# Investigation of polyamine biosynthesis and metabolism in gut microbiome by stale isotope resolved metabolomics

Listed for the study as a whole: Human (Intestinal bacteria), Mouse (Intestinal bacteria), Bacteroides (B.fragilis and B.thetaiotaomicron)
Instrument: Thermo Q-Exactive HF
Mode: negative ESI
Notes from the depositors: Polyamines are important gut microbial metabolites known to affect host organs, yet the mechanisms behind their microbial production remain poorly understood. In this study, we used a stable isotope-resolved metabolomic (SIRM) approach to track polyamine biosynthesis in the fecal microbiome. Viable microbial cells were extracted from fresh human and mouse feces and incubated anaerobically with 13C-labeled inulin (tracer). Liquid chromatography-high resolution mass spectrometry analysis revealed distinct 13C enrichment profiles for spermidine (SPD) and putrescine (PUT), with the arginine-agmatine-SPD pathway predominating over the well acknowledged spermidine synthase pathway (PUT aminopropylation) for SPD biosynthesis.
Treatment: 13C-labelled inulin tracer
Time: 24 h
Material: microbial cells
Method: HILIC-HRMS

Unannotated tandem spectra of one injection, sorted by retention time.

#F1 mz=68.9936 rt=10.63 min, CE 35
mass/charge height
50.0018 73
66.9182 59
68.9936 9999

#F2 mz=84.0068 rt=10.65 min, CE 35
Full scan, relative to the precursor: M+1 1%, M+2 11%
mass/charge height
57.0326 9999

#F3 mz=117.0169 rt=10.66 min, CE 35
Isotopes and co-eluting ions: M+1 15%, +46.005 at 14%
mass/charge height
73.0273 9999
74.0306 782
99.0065 923
117.0169 2492

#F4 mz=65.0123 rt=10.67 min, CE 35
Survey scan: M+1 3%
mass/charge height
63.9906 87
65.0124 9999

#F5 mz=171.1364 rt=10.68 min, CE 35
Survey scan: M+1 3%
mass/charge height
78.9568 8886
96.9673 724
127.0737 591
171.1364 9999

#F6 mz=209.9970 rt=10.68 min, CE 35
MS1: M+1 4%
mass/charge height
68.9936 3718
78.9567 3840
84.0432 635
104.9938 796
120.9941 9999
121.0273 1950
122.9731 786
122.9904 780
128.0334 570
166.0516 943
166.9915 2145
170.9847 687

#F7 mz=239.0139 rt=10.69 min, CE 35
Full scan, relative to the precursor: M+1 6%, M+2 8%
mass/charge height
64.9503 455
74.0048 5888
86.0224 1248
120.0101 9999
151.9822 1402
223.0258 1633

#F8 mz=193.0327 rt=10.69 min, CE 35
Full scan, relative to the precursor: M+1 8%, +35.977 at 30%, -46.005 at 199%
mass/charge height
59.0118 6630
71.0117 6376
72.9909 9189
73.0274 1857
85.0273 6835
89.0220 2258
95.0114 1452
101.0219 3047
103.0013 2707
113.0221 9999
130.9902 2529
131.0325 1299
132.9882 1120
157.0110 520
193.0326 1825

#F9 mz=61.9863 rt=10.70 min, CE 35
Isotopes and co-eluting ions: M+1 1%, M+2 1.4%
mass/charge height
60.9911 9999
61.9863 6420

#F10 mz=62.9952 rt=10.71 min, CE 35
mass/charge height
61.9863 9999
62.9953 729

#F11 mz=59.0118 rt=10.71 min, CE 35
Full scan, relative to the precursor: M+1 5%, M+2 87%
mass/charge height
57.9738 108
59.0118 9999

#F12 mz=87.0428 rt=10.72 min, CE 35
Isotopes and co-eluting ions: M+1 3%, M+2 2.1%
mass/charge height
52.7717 109
56.3175 133
60.4036 105
61.1253 125
69.6761 115
75.2541 136
76.7989 109
87.0429 9999

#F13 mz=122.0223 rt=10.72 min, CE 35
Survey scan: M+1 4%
mass/charge height
79.9552 1372
93.0323 9999
94.0275 1816
94.0356 1356
94.9785 952
122.0223 1459

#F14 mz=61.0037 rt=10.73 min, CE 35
mass/charge height
60.9911 9999

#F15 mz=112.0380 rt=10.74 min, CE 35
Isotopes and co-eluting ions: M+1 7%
mass/charge height
68.0485 2680
68.9936 9999
79.9551 1445

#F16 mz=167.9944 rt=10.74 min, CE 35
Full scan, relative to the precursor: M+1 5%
mass/charge height
68.9936 9999

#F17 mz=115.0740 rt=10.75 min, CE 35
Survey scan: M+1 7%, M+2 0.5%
mass/charge height
59.0116 225
71.0117 1346
82.0274 210
83.0115 2297
84.0150 94
115.0740 9999

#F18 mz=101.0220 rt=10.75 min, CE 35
mass/charge height
56.9938 9999
57.0325 1794
60.9910 4444
73.0272 1230
101.0220 5035

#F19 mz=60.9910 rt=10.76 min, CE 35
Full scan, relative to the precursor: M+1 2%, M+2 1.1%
mass/charge height
59.9832 73
60.9911 9999

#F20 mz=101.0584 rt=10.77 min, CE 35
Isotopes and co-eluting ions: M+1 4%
mass/charge height
56.9936 534
101.0584 9999

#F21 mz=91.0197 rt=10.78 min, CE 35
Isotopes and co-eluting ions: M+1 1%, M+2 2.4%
mass/charge height
59.9652 612
74.9886 9999
75.9600 1159
91.0198 4943

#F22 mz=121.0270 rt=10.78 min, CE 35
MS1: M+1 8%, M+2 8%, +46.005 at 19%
mass/charge height
79.9552 497
93.0323 9999
94.0274 925
94.0356 515
121.0271 3935

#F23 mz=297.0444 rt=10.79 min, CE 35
mass/charge height
92.9988 516
149.0071 9604
150.0071 550
223.0261 551
264.9820 4882
265.9817 965
281.0131 2866
282.0148 455
282.9930 1101
297.0445 9999

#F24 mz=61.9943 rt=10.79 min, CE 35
mass/charge height
60.9911 9999
61.9863 4787

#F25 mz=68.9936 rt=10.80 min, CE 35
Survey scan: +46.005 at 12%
mass/charge height
68.0120 77
68.9936 9999

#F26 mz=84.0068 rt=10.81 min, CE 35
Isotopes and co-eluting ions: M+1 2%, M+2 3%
mass/charge height
51.0927 9822
66.4360 9999

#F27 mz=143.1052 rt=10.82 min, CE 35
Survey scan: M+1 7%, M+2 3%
mass/charge height
56.9782 277
58.9940 420
70.9812 210
98.0047 266
99.9234 603
100.0203 4892
143.1053 9999

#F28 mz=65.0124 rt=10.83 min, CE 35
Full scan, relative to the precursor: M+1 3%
mass/charge height
63.9905 61
64.0046 83
65.0124 9999

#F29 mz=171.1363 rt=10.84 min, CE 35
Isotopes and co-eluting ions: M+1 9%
mass/charge height
78.9568 4582
96.9672 226
127.0740 799
171.1365 9999

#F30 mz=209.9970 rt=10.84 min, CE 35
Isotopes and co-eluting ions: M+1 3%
mass/charge height
68.9934 4509
78.9567 3950
80.9629 1252
84.0432 3964
96.9673 977
104.9932 909
105.0549 908
120.9939 9999
121.0273 1720
128.0329 9574
129.0361 936
166.0524 3828
166.9913 3938

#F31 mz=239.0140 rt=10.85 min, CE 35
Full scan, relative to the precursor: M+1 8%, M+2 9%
mass/charge height
64.9502 412
74.0047 6225
86.0225 1053
120.0101 9999
151.9821 1376
223.0256 4138

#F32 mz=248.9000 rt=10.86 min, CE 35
mass/charge height
73.0273 1449
75.0430 1527
78.9568 1432
79.9550 1151
80.9629 1750
90.9659 881
104.9992 9999
120.9938 408
143.8990 835
144.9069 2383
168.9431 2163
184.9558 1230
248.9002 1180

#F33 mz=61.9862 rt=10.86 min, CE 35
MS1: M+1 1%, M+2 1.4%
mass/charge height
60.9911 9999
61.9863 3776

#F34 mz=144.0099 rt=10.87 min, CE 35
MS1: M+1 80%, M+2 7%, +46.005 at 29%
mass/charge height
57.0325 1355
58.9939 586
73.0272 612
100.0203 9999
101.0222 8944

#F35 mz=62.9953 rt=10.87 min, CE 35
mass/charge height
61.9863 9999
62.9833 87
62.9952 677

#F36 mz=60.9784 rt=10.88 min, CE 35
mass/charge height
60.9911 9999

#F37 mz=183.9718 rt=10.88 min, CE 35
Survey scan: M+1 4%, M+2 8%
mass/charge height
86.0225 1229
96.9400 9999
183.9719 4587

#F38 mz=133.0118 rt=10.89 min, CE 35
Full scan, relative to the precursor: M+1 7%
mass/charge height
71.0117 4409
72.9909 959
89.0221 766
115.0013 9999
116.0047 809
133.0121 4201

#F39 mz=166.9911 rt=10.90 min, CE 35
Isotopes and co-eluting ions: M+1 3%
mass/charge height
68.9936 9999
166.9912 644

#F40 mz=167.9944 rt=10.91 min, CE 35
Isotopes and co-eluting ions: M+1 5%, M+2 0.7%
mass/charge height
68.9936 9999

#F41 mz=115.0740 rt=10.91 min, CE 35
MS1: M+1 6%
mass/charge height
71.0117 1994
83.0116 2409
115.0740 9999

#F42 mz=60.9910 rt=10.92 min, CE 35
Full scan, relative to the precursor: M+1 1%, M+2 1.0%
mass/charge height
60.9911 9999

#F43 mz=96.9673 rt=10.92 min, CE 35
mass/charge height
78.9568 9999
96.9673 2113

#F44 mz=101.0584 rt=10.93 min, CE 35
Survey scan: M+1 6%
mass/charge height
56.9938 663
57.0324 59
60.9909 100
73.0095 214
101.0584 9999

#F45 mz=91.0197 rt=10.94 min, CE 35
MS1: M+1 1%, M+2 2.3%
mass/charge height
59.9652 536
74.9886 9999
75.9600 884
91.0198 4060

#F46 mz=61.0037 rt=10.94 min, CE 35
mass/charge height
60.9911 9999

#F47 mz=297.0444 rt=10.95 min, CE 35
mass/charge height
92.9989 523
149.0071 9999
150.0069 638
223.0262 731
264.9820 4904
265.9826 738
281.0133 2502
282.0137 404
282.9923 1243
297.0446 7123

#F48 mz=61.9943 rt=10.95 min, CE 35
mass/charge height
60.9911 9999
61.9863 5175

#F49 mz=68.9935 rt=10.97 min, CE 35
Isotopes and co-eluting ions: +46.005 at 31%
mass/charge height
59.9153 60
68.9936 9999

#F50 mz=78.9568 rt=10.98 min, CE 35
mass/charge height
78.9166 108
78.9360 53
78.9568 9999

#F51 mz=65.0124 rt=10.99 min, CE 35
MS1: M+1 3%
mass/charge height
63.9906 52
65.0124 9999

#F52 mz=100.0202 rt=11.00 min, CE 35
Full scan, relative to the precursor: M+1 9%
mass/charge height
56.9938 3474
57.0326 2359
59.0118 959
60.9735 216
60.9909 1201
66.0328 331
70.9814 2108
72.9968 373
73.0095 2734
78.9568 1816
80.9611 4521
100.0203 9999

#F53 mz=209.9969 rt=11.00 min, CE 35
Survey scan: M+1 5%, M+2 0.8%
mass/charge height
68.9934 2541
78.9568 604
79.9551 432
80.9629 9999
84.0430 2154
96.9675 438
104.9933 510
121.9897 504
123.8292 540
128.0328 5849
147.8283 425
166.0523 525
166.9911 1775

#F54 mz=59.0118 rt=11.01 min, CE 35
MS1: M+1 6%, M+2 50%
mass/charge height
57.9737 105
59.0118 9999

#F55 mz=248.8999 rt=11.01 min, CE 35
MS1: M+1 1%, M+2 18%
mass/charge height
73.0272 474
79.9552 1134
80.9629 1774
90.9657 733
104.9993 9999
143.8993 544
144.9068 2046
168.9431 1622
184.9557 710
248.9000 886

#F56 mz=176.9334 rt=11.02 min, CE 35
mass/charge height
78.9568 9999
98.0224 610
158.9229 3186
176.9335 2431

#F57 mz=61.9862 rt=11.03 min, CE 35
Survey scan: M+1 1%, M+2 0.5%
mass/charge height
58.0278 231
61.9863 9999

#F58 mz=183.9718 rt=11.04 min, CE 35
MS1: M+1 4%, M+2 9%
mass/charge height
86.0225 1055
96.9400 9999
183.9719 3667

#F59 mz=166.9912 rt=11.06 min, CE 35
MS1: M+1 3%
mass/charge height
68.9936 9999
166.9910 531

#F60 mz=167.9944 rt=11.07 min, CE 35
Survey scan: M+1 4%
mass/charge height
68.9936 9999
